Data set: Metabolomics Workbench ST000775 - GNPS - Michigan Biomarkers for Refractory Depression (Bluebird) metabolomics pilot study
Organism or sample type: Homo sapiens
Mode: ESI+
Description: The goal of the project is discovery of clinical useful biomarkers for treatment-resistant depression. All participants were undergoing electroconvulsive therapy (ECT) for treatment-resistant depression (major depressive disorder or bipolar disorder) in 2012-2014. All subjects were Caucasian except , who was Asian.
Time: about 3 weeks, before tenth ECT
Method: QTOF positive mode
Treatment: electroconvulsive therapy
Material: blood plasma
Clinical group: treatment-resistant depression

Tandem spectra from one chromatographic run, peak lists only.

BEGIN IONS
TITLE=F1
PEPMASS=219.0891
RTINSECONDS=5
54.985 6
98.972 100
158.991 25
159.026 21
203.135 6
END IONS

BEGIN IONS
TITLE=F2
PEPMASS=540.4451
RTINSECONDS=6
89.060 7
133.086 9
177.109 5
239.150 3
283.176 2
327.199 35
341.173 3
523.399 3
523.429 12
540.448 100
END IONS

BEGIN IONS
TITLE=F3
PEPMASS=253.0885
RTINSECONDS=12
59.060 35
116.963 66
134.972 6
195.027 100
END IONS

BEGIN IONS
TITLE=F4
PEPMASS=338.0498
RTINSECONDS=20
71.035 22
73.032 5
88.061 14
177.035 95
179.032 100
232.033 9
283.035 5
285.032 18
END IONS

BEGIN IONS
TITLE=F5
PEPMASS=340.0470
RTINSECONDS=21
71.038 13
73.035 6
88.064 10
90.061 6
177.042 31
179.040 100
181.037 32
285.048 5
287.044 10
END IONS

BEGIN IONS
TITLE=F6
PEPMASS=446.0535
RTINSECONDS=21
88.064 10
177.043 71
179.040 100
181.038 22
232.044 13
283.051 11
285.048 54
287.042 39
338.050 43
340.047 49
END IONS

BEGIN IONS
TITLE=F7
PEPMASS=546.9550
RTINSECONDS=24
112.896 65
136.940 31
218.944 22
268.830 41
284.976 26
292.875 100
300.945 33
448.810 63
464.947 22
546.951 41
END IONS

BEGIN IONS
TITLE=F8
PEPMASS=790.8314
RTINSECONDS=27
234.919 42
316.920 98
332.895 53
414.898 51
496.902 76
512.876 73
594.879 100
610.851 77
692.853 67
790.843 67
END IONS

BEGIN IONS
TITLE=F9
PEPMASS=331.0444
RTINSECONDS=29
126.023 5
181.065 10
207.044 16
225.053 19
243.066 6
251.034 11
269.045 21
270.947 47
287.054 33
331.044 100
END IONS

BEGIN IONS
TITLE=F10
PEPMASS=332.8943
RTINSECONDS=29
136.940 100
234.918 89
272.948 6
332.894 22
END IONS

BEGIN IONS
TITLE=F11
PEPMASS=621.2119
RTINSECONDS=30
425.136 70
426.132 5
427.134 32
561.042 5
621.209 100
END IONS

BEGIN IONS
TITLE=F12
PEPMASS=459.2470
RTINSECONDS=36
59.064 22
136.941 5
294.925 9
303.212 4
346.029 6
360.969 4
376.906 6
376.947 15
399.003 6
459.244 100
END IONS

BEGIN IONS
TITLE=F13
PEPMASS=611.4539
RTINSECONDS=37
203.139 6
219.173 39
376.262 93
415.218 17
416.225 6
417.224 13
551.124 7
551.158 6
551.205 10
611.458 100
END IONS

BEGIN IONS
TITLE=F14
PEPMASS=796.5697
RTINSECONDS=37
376.260 37
387.186 5
398.248 8
414.216 27
421.318 100
END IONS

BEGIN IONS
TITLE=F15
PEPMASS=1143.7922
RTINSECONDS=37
376.259 55
393.286 100
751.510 28
768.536 73
1143.788 17
END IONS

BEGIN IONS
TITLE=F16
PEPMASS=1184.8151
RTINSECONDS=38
376.261 5
434.312 100
809.563 30
1184.814 13
END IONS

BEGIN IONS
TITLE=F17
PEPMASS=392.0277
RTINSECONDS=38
149.025 14
226.054 9
270.056 22
287.058 9
288.054 36
331.044 55
331.972 12
332.051 100
375.238 47
376.258 48
END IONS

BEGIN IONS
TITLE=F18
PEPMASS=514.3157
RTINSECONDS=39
83.088 1
100.114 16
119.086 7
135.082 2
281.135 2
414.207 3
415.210 12
416.217 7
512.659 1
514.314 100
END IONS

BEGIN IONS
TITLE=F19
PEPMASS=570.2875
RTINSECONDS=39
116.969 12
195.037 100
570.287 95
END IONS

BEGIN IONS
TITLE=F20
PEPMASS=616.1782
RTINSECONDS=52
117.092 1
175.132 1
233.174 1
417.255 1
498.145 1
555.989 1
557.165 12
599.429 3
614.161 1
616.178 100
END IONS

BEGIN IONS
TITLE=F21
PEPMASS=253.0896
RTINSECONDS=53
59.063 34
114.953 5
116.968 82
134.979 4
195.036 100
253.088 10
END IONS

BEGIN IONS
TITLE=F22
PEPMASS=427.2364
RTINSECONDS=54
59.062 36
232.995 4
323.016 2
344.989 4
363.329 1
374.270 1
390.984 2
391.325 5
410.222 4
427.235 100
END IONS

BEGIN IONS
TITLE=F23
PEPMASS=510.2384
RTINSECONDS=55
313.125 7
331.134 29
377.094 20
387.191 16
395.102 39
433.155 22
451.162 100
475.377 15
493.211 100
510.236 26
END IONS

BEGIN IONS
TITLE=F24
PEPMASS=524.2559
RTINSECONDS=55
331.136 10
377.091 5
387.197 7
395.099 24
433.154 6
451.165 100
507.223 4
524.249 13
END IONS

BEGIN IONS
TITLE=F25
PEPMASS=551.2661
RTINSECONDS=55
59.062 100
369.006 25
387.008 32
431.250 55
446.934 49
453.186 21
488.941 44
488.974 36
516.353 22
534.393 46
END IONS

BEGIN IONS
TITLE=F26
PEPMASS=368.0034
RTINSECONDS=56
59.062 11
164.957 4
182.169 4
236.033 24
278.001 18
278.015 4
323.993 9
351.297 24
368.001 100
END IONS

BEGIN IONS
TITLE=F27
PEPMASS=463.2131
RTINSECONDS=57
59.062 27
88.086 2
375.070 4
376.245 8
376.263 11
376.283 2
381.106 15
402.930 5
445.352 4
463.210 100
END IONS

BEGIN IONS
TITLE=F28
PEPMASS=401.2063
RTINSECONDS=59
59.062 100
136.934 11
157.100 7
213.162 6
240.133 6
343.082 7
349.307 10
384.143 5
384.215 5
END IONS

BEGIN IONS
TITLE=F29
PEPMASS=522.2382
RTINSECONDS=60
260.989 5
337.022 11
393.085 41
449.148 100
505.217 11
522.243 10
END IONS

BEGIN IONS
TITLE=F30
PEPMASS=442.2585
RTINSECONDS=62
59.062 7
83.089 8
100.112 91
265.149 9
388.314 6
405.958 22
407.228 14
407.265 18
407.334 12
442.256 100
END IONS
